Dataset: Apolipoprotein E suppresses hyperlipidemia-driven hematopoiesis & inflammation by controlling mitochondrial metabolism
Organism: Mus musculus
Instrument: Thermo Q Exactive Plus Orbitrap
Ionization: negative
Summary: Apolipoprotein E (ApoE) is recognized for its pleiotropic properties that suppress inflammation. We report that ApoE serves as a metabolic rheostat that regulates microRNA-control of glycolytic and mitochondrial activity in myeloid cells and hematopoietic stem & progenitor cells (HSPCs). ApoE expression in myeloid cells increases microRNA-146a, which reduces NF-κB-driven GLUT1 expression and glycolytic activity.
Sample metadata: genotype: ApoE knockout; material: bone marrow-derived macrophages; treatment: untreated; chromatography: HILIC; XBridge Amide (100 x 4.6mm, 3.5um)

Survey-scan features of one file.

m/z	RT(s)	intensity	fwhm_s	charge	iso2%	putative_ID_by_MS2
60.0171	4	3.6e6	7	1	-
61.0180	4	2.4e6	5	-	-
61.9883	7	6.2e6	10	-	-
209.9492	7	3.0e6	7	1	12
134.8949	9	1.6e7	26	-	-
136.8919	9	5.3e6	26	-	-
146.9661	9	3.0e6	36	-	-
135.8949	9	1.7e6	26	1	-
60.0171	12	4.0e6	17	-	-
61.0180	12	2.5e6	14	-	-
89.0247	12	2.2e6	12	-	-
155.0019	14	5.2e6	40	-	-
119.0351	21	1.1e7	40	-	-
89.0247	21	2.3e6	9	-	-
116.0718	23	1.2e6	35	-	-
61.9883	28	3.8e6	7	-	-
116.9287	30	2.5e6	38	-	-
65.0145	30	1.9e6	14	-	-
61.9883	31	4.1e6	12	-	-
60.0172	33	3.6e6	9	1	-
158.9392	35	1.3e6	75	-	-
89.0247	37	2.4e6	16	-	-
61.9883	40	3.1e6	9	-	-
60.0171	51	3.7e6	7	1	-
88.0407	56	1.3e6	113	-	-
60.0171	61	3.5e6	10	-	-
65.0145	61	1.6e6	21	-	-
61.9883	66	2.4e6	16	-	-
155.0019	71	5.0e6	73	-	-
116.9286	71	2.6e6	37	-	-
60.0171	73	3.6e6	16	1	-
89.0248	73	2.2e6	9	-	-
89.0247	80	2.3e6	10	-	-
116.9287	84	2.5e6	30	-	-
65.0145	87	1.8e6	37	-	-
60.0171	89	3.9e6	28	1	-
89.0247	89	2.3e6	14	-	-
61.0180	91	2.4e6	10	-	-
128.0354	91	1.1e6	23	-	-	C5H6NO3-
134.8948	97	4.8e6	26	-	-
89.0247	104	2.1e6	7	-	-
134.8948	106	2.3e6	7	-	-
60.0171	108	3.7e6	7	1	-
128.0354	110	1.2e6	19	-	-	C5H6NO3-
134.8948	118	2.4e6	16	-	-
155.0019	120	4.8e6	14	-	-
60.0171	120	3.8e6	23	-	-
65.0145	120	1.5e6	9	-	-
116.9286	127	2.5e6	26	-	-
60.0171	132	3.9e6	9	-	-
89.0247	132	2.4e6	21	-	-	C3H5O3-
116.9287	136	2.4e6	31	-	-
61.9883	136	1.5e6	17	-	-
217.0032	144	1.2e6	92	1	-
128.0354	144	1.1e6	33	1	-	C5H6NO3-
119.0350	146	1.1e7	55	-	-
141.0171	151	1.6e7	231	1	1
117.0194	151	1.2e6	17	-	-
89.0247	156	2.6e6	16	1	-
61.0180	158	2.3e6	7	-	-
89.0248	160	2.4e6	9	-	-
88.0407	160	1.3e6	50	-	-
498.9304	162	2.6e6	10	1	4
60.0171	165	4.1e6	12	-	-
116.9286	169	3.7e6	12	-	-
158.9392	169	1.5e6	99	-	-
69.0095	169	1.2e6	158	-	-
119.0351	170	1.0e7	35	-	-
156.9910	170	9.9e6	231	-	-
412.9670	170	3.1e6	8	1	-
473.2830	170	1.7e6	8	1	6
259.0361	170	1.2e6	8	1	-
293.1794	172	2.4e6	7	1	4
270.1348	172	1.5e6	10	1	-
315.0109	172	1.5e6	10	1	-
330.0343	172	1.4e6	10	1	61
279.1638	172	1.1e6	8	1	-
134.8948	174	2.0e7	7	-	-
265.1481	174	1.3e7	10	1	4
256.1193	174	1.3e6	12	1	-
136.8919	175	6.5e6	17	-	-
313.0788	175	5.4e6	13	-	-
695.3167	175	4.9e6	10	1	9
60.0171	175	4.8e6	10	-	-
135.8949	175	2.2e6	17	-	-
339.2004	175	2.0e6	10	1	-
250.1451	175	1.2e6	10	1	-
239.0598	177	8.2e6	12	-	-
325.1848	177	5.2e6	12	1	2
165.0410	177	4.7e6	15	1	7
134.8948	179	1.8e7	10	-	-
298.1300	179	1.6e7	12	1	2
311.1690	179	7.7e6	10	1	-
462.0683	179	1.2e6	8	1	-	C20H16NO12-
297.1534	180	3.7e6	8	1	-
343.1708	182	3.3e6	8	1	-
388.1561	182	2.3e6	8	1	-
294.0656	182	1.4e6	13	1	-
365.1401	182	1.2e6	8	1	-
187.0073	183	3.0e6	8	1	-
